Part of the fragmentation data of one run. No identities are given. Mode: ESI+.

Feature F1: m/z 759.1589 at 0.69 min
strong (>30%): 483.1008 321.0485 435.0592 279.0379 603.1467
medium (5-30%): 417.0459 484.1161 393.0645 261.0288 437.0549

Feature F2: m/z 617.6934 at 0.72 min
strong (>30%): 540.0000 366.1380 186.0784 393.9699 321.0476 204.0835 415.9721 477.9799 261.0358 296.9881

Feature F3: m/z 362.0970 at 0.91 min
strong (>30%): 347.0879 191.0366 237.0243 305.0915 98.9781 145.0498 200.0434 226.9268 279.0369 152.0228

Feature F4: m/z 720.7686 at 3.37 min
strong (>30%): 371.2310 116.0705 211.1443 240.1347 370.1741 353.2190 183.1487 258.1434 668.3920 110.0720

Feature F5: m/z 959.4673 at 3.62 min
strong (>30%): 286.1757
medium (5-30%): 183.1495 211.1431 287.1815 858.4012 858.8987
weak (<5%): 385.2444 189.1237 858.6650 386.2469

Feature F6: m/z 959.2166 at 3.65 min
strong (>30%): 286.1761 211.1440 183.1489
medium (5-30%): 287.1773 189.1227 184.1507 212.1441 143.1197
weak (<5%): 240.1011 86.0961

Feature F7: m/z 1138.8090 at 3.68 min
strong (>30%): 286.1774
medium (5-30%): 211.1457 287.1794 1067.0060 1138.8246 261.1566 385.2607 86.0976 1013.9659 1067.5029

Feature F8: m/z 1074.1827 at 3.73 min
strong (>30%): 286.1767
medium (5-30%): 211.1432 183.1512 287.1821 244.0944 385.2460 978.7880
weak (<5%): 940.4214 184.1506 979.1348

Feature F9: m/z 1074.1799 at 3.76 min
strong (>30%): 286.1733
medium (5-30%): 211.1433 244.0945 183.1448 287.1761 793.2750 385.2490 212.1807 940.4226 979.1313

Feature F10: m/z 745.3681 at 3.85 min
strong (>30%): 286.1736 183.1499 211.1441
medium (5-30%): 287.1834 333.0615 724.8159 184.1520 175.0713 270.1482 241.0855

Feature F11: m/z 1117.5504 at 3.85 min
strong (>30%): 286.1743 975.4731 974.9650
medium (5-30%): 287.1802 385.2404 183.1482 333.0629 211.1479 974.4725 916.4096

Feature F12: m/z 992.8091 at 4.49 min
strong (>30%): 426.2362 169.1333 280.1641 197.1280 721.4585 608.3753 572.3306 729.4047 183.1482 448.2286

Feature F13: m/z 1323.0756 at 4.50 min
strong (>30%): 1323.0753 197.1274 495.2935 325.1888 608.3718
medium (5-30%): 169.1318 424.2560 1143.6508 721.4609 862.4871

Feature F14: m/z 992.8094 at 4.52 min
strong (>30%): 197.1281 169.1325 211.1438 205.1170 282.1806 572.3273 729.4014 603.3477 396.2219 448.2327

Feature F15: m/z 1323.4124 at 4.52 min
strong (>30%): 1323.4227
medium (5-30%): 608.3744 197.1265 495.2898 1143.6548 721.4670 862.4920 169.1323 204.0864 325.1844

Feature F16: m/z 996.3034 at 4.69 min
strong (>30%): 226.1186 211.1455 410.2380 367.2329 136.0778 268.1649 183.1489 340.1621 318.1417
medium (5-30%): 873.1672

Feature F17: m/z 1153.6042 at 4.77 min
strong (>30%): 226.1179 410.2411 584.3077 211.1434 340.1613 367.2320 566.3242 183.1484 136.0748 584.8126

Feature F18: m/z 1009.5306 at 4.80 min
strong (>30%): 226.1187 410.2415 340.1608 245.1303 367.2345 136.0762 584.3016 183.1487 776.4712 211.1426

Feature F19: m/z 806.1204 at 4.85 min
strong (>30%): 226.1189 211.1438 183.1488 245.1271 268.1629 340.1841 227.1057 136.0768
medium (5-30%): 244.1642 198.1260

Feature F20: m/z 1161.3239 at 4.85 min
strong (>30%): 226.1186 410.2401 211.1441 268.1671 183.1503 473.2403
medium (5-30%): 367.2315 465.2154 217.1332 776.4600

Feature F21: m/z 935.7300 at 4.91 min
strong (>30%): 226.1180 211.1430 268.1661 410.2373 198.1256 473.2348
medium (5-30%): 261.1229 183.1523 115.0870 169.0962

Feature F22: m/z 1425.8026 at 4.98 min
strong (>30%): 226.1185 436.2567 183.1501
medium (5-30%): 323.1718 624.3704 511.2903 1190.4155 211.1440 598.3044 408.2617

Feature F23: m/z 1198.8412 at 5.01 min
strong (>30%): 226.1190 436.2533 687.3774 687.8837 183.1480 211.1451 327.1686 624.3679
medium (5-30%): 323.1711 309.1573

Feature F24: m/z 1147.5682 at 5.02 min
strong (>30%): 226.1179 183.1483 211.1438 323.1709
medium (5-30%): 436.2534 410.2402 354.1763 473.2340 198.1237 1143.6515

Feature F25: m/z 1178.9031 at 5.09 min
strong (>30%): 226.1186 341.1829
medium (5-30%): 183.1488 211.1444 198.1255 323.1729 436.2554 1059.6110 470.2464 511.2846

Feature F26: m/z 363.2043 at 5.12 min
strong (>30%): 237.1010
medium (5-30%): 219.0907 201.0812 255.1118 183.0707 238.1064 363.2065

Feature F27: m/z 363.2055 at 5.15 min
strong (>30%): 237.1006
medium (5-30%): 219.0900 201.0792 238.1045 255.1087 183.0690

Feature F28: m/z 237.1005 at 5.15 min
strong (>30%): 237.1009
medium (5-30%): 219.0914 183.0689 201.0760
weak (<5%): 184.0702 220.0952 202.0833 167.0255 181.0164 221.0962

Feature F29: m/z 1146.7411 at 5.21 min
strong (>30%): 226.1178 203.1214 436.2536 183.1492 211.1434 323.1693
medium (5-30%): 511.2874 309.1589 624.3600 470.2397

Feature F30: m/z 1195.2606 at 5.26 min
strong (>30%): 226.1175 381.2125 286.1405 268.1304 399.2223 183.1495 436.2534 598.3014 198.1211 211.1434

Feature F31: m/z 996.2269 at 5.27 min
strong (>30%): 226.1174 183.1487 286.1400 211.1436 381.2131 268.1302 323.1699 624.3751 282.1803 115.0855

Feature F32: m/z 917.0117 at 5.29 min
strong (>30%): 226.1193 183.1504 697.3707 211.1433 354.1757
medium (5-30%): 640.3729 323.1748 507.2264 624.3635 511.2912

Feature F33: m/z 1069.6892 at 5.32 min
strong (>30%): 226.1198 183.1489 436.2528 211.1442 323.1729 598.2958
medium (5-30%): 640.3789 624.3680 327.1658 862.4742

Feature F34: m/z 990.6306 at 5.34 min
strong (>30%): 226.1192 211.1415 183.1487
medium (5-30%): 436.2539 327.1660 640.3745 257.1235 624.3657 507.2211 245.1274

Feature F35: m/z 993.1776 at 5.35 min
strong (>30%): 226.1179
medium (5-30%): 211.1429 436.2505 136.0762 183.1489 453.2509 233.1291 323.1757 340.1636 169.1318

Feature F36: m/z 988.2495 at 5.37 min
strong (>30%): 226.1182 323.1777
medium (5-30%): 183.1505 211.1451 697.3798 115.0877 640.3901 677.3950 436.2520 955.5273

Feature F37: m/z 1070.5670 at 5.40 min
strong (>30%): 226.1182 183.1502 323.1710 211.1458 436.2513
medium (5-30%): 575.3375 115.0862 598.3076 862.4792 470.2427

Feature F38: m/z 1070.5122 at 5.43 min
strong (>30%): 226.1191 211.1437 197.1296 624.3668
medium (5-30%): 183.1465 198.1252 436.2542 309.1532 226.1534 227.1242

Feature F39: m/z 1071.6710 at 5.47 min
strong (>30%): 226.1209 323.1710 183.1507 211.1424 511.2861 624.3649 197.1251
medium (5-30%): 169.1322 436.2570 946.5311

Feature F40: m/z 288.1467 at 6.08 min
strong (>30%): 265.1319 247.1205
medium (5-30%): 229.1130 266.1352 211.1009 283.1394 248.1239

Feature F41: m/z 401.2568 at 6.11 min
strong (>30%): 265.1319 247.1213
medium (5-30%): 229.1106 283.1425 211.1005 249.1545 266.1363 248.1241
weak (<5%): 284.1465

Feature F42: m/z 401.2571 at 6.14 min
strong (>30%): 265.1314 247.1208
medium (5-30%): 229.1116 283.1459 211.1001 249.1535
weak (<5%): 266.1345 248.1269

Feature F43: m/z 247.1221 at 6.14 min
strong (>30%): 247.1203 211.0993
medium (5-30%): 229.1106 148.0897 206.0706 187.0568 227.0696 153.0123 205.0022 131.0064

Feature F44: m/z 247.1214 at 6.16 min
strong (>30%): 229.1089 247.1221 211.1029
medium (5-30%): 127.0628 227.1135 129.0192 229.2782 141.0216 167.0167 213.0110

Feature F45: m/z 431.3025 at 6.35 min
strong (>30%): 223.0488 112.0279 167.0221 349.1880 275.1521
medium (5-30%): 131.0025 331.1786 203.1130 293.1634 149.0121

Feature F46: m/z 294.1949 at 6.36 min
strong (>30%): 275.1522 167.0231 149.0110
medium (5-30%): 131.0036 223.0491 257.1421 112.0277 239.1314 276.1552 103.0235

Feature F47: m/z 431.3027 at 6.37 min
strong (>30%): 223.0488 112.0272 331.1784 275.1529 131.0019 349.1885 167.0216
medium (5-30%): 149.0112 257.1461 121.0334

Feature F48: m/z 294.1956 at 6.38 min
strong (>30%): 275.1534 167.0227 131.0005 257.1405
medium (5-30%): 223.0491 149.0117 276.1520 185.0346 265.1298 258.1470

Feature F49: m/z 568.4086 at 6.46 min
strong (>30%): 297.2028 294.1946
medium (5-30%): 203.1109 349.1896 223.0487 331.1800 294.6951 275.1540
weak (<5%): 298.2061 212.1165

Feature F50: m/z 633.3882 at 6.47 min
strong (>30%): 275.1541 359.1738 293.1638 331.1796 377.1829 257.1425
medium (5-30%): 313.1679 276.1545 239.1337 360.1743

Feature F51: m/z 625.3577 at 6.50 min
strong (>30%): 622.0292
medium (5-30%): 623.0244 275.1537 331.1801 293.1640 540.0061 257.1392 558.0207 475.9933 477.9891

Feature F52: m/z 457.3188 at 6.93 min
strong (>30%): 275.1532 293.1628
medium (5-30%): 257.1422 276.1578 239.1326 277.1854 311.1733 294.1654
weak (<5%): 258.1433

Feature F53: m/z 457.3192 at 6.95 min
strong (>30%): 275.1523 293.1640
medium (5-30%): 257.1432 239.1313 276.1569 294.1671 311.1748 277.1851
weak (<5%): 258.1457

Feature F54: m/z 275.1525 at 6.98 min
strong (>30%): 275.1542
medium (5-30%): 257.1433 239.1320
weak (<5%): 258.1467 240.1325 165.0082 209.0630 193.0394 233.0849 167.0238

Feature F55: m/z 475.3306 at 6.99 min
strong (>30%): 275.1526 293.1628
medium (5-30%): 257.1425 311.1739 239.1326 294.1685 258.1459
weak (<5%): 276.1587 277.1550

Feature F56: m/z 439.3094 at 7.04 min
strong (>30%): 275.1525 293.1632 257.1425
medium (5-30%): 276.1563 239.1319 311.1714 294.1649
weak (<5%): 303.1897 419.2614 351.8298

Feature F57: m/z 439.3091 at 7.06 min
strong (>30%): 275.1532 293.1654
medium (5-30%): 257.1420 239.1287 276.1534 258.1461
weak (<5%): 311.1782 172.9495 294.1641 149.0942

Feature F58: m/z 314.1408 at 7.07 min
strong (>30%): 275.1534 293.1628
medium (5-30%): 257.1426 276.1583 275.1886 294.1634 311.1762 271.0981 135.1179 148.9665

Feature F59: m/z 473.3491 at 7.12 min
strong (>30%): 223.0494 112.0283 303.1851 217.1267 377.2202 359.2101
medium (5-30%): 167.0214 322.2274 131.0021 285.1713

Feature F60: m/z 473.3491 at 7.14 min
strong (>30%): 223.0487 112.0283 303.1835 217.1273 167.0219 359.2100 377.2214 149.0116
medium (5-30%): 322.2263 285.1747

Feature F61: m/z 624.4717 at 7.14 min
strong (>30%): 325.2346 622.0290 217.1266 322.2263
medium (5-30%): 112.0275 223.0481 322.7275 326.2393 377.2214 359.2094

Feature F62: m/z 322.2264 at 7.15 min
strong (>30%): 303.1848 167.0218 223.0476 267.1600 131.0025 149.0103
medium (5-30%): 285.1723 304.1897 112.0266 224.0511

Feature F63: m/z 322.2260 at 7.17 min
strong (>30%): 303.1833 301.1688 167.0222 223.0498 131.0006 267.1653 285.1748 149.0123
medium (5-30%): 185.0310 283.1539

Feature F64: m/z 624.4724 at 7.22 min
strong (>30%): 325.2352 322.2264
medium (5-30%): 217.1276 622.0289 322.7278 223.0503 359.2111 377.2222 326.2386 303.1860

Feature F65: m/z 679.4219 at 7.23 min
strong (>30%): 303.1852 375.2511 359.2091
medium (5-30%): 285.1740 569.4105 341.2004 321.1956 377.2158 376.2556 267.1666

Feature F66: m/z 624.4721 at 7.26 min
strong (>30%): 325.2351 622.0306
medium (5-30%): 322.2271 540.0065 217.1264 326.2399 322.7289 377.2253 303.1842 112.0273

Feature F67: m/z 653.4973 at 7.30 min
strong (>30%): 325.2357 351.2511
medium (5-30%): 326.2371 352.2558 335.2352 335.7356
weak (<5%): 223.0505

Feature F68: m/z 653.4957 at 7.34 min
strong (>30%): 325.2358 351.2514
medium (5-30%): 326.2376 352.2552
weak (<5%): 335.2324 223.0516

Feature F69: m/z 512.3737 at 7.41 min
strong (>30%): 329.2001 311.1909 230.1352 348.2426 223.0505 112.0282 293.1811 330.2050 149.0137
medium (5-30%): 312.1936

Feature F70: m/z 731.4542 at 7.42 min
strong (>30%): 329.2010 311.1902 367.2149 293.1803
medium (5-30%): 184.0740 403.1939 385.2258 330.2028 368.2144 386.2310

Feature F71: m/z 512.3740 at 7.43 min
strong (>30%): 311.1896 329.2011 348.2416 223.0493 230.1376 348.7393
medium (5-30%): 167.0242 312.1962 149.0111 293.1765

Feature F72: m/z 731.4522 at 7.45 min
strong (>30%): 311.1902 329.2001 367.2182 184.0735 293.1840
medium (5-30%): 385.2267 603.4290 330.2069 312.1945 405.1823

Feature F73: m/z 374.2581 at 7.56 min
strong (>30%): 337.2071 167.0223
medium (5-30%): 263.2406 319.1949 149.0139 355.2142 95.0867 131.0016 338.2147 245.2279

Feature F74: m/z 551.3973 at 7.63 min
strong (>30%): 337.2059 374.2589 197.1212
medium (5-30%): 319.1965 374.7581 338.2109 149.0120 393.2338 206.1275 355.2189

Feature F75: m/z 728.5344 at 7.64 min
strong (>30%): 377.2671 374.2588
medium (5-30%): 374.7588 337.2078 197.1199 378.2707 375.2603 243.1436 319.1946 206.1256

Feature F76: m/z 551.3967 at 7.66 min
strong (>30%): 337.2065 374.2581 197.1217
medium (5-30%): 167.0238 355.2156 374.7588 131.0017 319.1967 206.1284 338.2058

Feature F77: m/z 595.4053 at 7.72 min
strong (>30%): 335.1902 317.1795
medium (5-30%): 336.1935 318.1848

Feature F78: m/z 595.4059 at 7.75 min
strong (>30%): 335.1907 317.1795
medium (5-30%): 336.1933 318.1840
weak (<5%): 337.1968 319.1873 358.2060

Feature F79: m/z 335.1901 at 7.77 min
strong (>30%): 335.1919 317.1818
medium (5-30%): 140.9849 209.0073 318.1839 171.0033 157.0133 333.1469 174.9906 183.0147

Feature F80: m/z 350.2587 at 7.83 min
strong (>30%): 331.2161 223.0497 313.2056 313.2742 95.0876 295.1935 149.0113
medium (5-30%): 112.0276 167.0247 332.2182

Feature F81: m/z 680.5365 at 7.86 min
strong (>30%): 353.2678
medium (5-30%): 350.2588 231.1435 350.7599 354.2708 112.0288
weak (<5%): 223.0495 387.2426

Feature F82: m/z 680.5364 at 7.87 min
strong (>30%): 353.2670
medium (5-30%): 350.2588 231.1438 350.7590 354.2718
weak (<5%): 112.0281 223.0505 387.2439

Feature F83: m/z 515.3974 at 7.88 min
strong (>30%): 223.0501 331.2168 231.1434 112.0283 350.2621
medium (5-30%): 313.2029 387.2451 149.0123 405.2549 167.0214

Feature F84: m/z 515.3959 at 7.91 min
strong (>30%): 223.0489 231.1455 112.0284 331.2173 350.2605
medium (5-30%): 387.2456 313.2101 295.1937 112.1223 121.0343

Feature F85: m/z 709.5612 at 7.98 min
strong (>30%): 379.2833 353.2675
medium (5-30%): 380.2871 354.2707 363.2650

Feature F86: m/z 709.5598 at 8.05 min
strong (>30%): 353.2672 379.2825
medium (5-30%): 380.2877 354.2712

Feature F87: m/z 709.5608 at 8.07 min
strong (>30%): 379.2830 353.2676
medium (5-30%): 380.2872 354.2707

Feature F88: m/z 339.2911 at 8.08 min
strong (>30%): 337.2046 189.0066 170.9960 174.9887 140.9844 319.1953 339.2917
medium (5-30%): 185.0076 161.0111 203.0230

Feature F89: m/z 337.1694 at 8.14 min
strong (>30%): 189.0084 170.9988 132.9939 174.9892 319.1967 143.0018 190.9989 172.9904 185.0189 171.0312

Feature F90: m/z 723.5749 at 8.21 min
strong (>30%): 379.2832
medium (5-30%): 367.2848 380.2863 381.2912 365.1057 368.2870 369.2069
weak (<5%): 370.2212 420.3268 390.7740

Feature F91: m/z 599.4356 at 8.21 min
strong (>30%): 337.2071 355.2179
medium (5-30%): 319.1923 338.2112 334.1776 321.2254 356.2225 123.0956 379.2870
weak (<5%): 122.1054

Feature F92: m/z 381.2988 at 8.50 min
strong (>30%): 189.0072 174.9902 191.0042
medium (5-30%): 170.9958 153.0225 176.9866 167.0369 185.0127 203.0215 199.0274

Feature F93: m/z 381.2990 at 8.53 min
strong (>30%): 189.0066 185.0106 203.0216 174.9895 170.9947 131.0010 153.0213 195.0687 181.0532
medium (5-30%): 191.0010

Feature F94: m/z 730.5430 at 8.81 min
strong (>30%): 184.0744
medium (5-30%): 337.2719 338.2783 185.0807 263.2362
weak (<5%): 730.5338 392.2871

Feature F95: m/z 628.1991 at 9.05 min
strong (>30%): 355.0710 223.0654 299.0669 225.0452 356.0719 359.0279
medium (5-30%): 285.0120 357.0608 358.0734 286.0134

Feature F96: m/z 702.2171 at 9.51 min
strong (>30%): 184.0741 355.0701 299.0620 285.0128 359.0291 223.0655
medium (5-30%): 341.0171 303.0243 429.0905 371.1007

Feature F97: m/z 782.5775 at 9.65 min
strong (>30%): 184.0746
medium (5-30%): 185.0769 564.3843 621.4301 617.5036
weak (<5%): 115.0763 125.0024 777.5289 622.4258 618.5114

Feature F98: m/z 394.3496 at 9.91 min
strong (>30%): 394.3487
medium (5-30%): 134.0977 322.2549
weak (<5%): 323.2576 135.1001 106.0620 171.0769 149.9991 238.1142 174.9921

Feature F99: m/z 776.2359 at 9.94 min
strong (>30%): 355.0712 299.0644 356.0721 359.0304 223.0651 371.1024
medium (5-30%): 429.0910 285.0107 357.0698 373.0904

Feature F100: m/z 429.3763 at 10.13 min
strong (>30%): 165.0920 191.1096
medium (5-30%): 177.0922 166.0956 205.1251 164.0864 163.1138 429.3745 203.1086 165.0568

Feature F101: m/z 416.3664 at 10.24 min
strong (>30%): 151.0750 191.1060
medium (5-30%): 150.0694 416.3668 152.0829 164.0825 177.0916 163.0759
weak (<5%): 138.0675 187.1149

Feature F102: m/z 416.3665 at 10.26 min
strong (>30%): 151.0758
medium (5-30%): 191.1066 150.0672 416.3655 152.0805 177.0914
weak (<5%): 205.1234 164.0811

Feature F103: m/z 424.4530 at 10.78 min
strong (>30%): 424.4540
medium (5-30%): 200.2022 228.2349 256.2768
weak (<5%): 368.3925 186.2059 236.8895 172.1713 284.2917 116.1091

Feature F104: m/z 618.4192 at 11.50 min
strong (>30%): 477.9906 475.9834 540.0024 205.0037 441.2159 165.0900 335.1737 251.1162 372.9624 239.0686

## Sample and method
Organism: Homo sapiens
Acquired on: maXis
Clinical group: healthy
Extract: methanol-water (4:1)
Method: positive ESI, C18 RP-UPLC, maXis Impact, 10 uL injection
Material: breast milk
Tags: breast milk, GNPS, SEED CMI
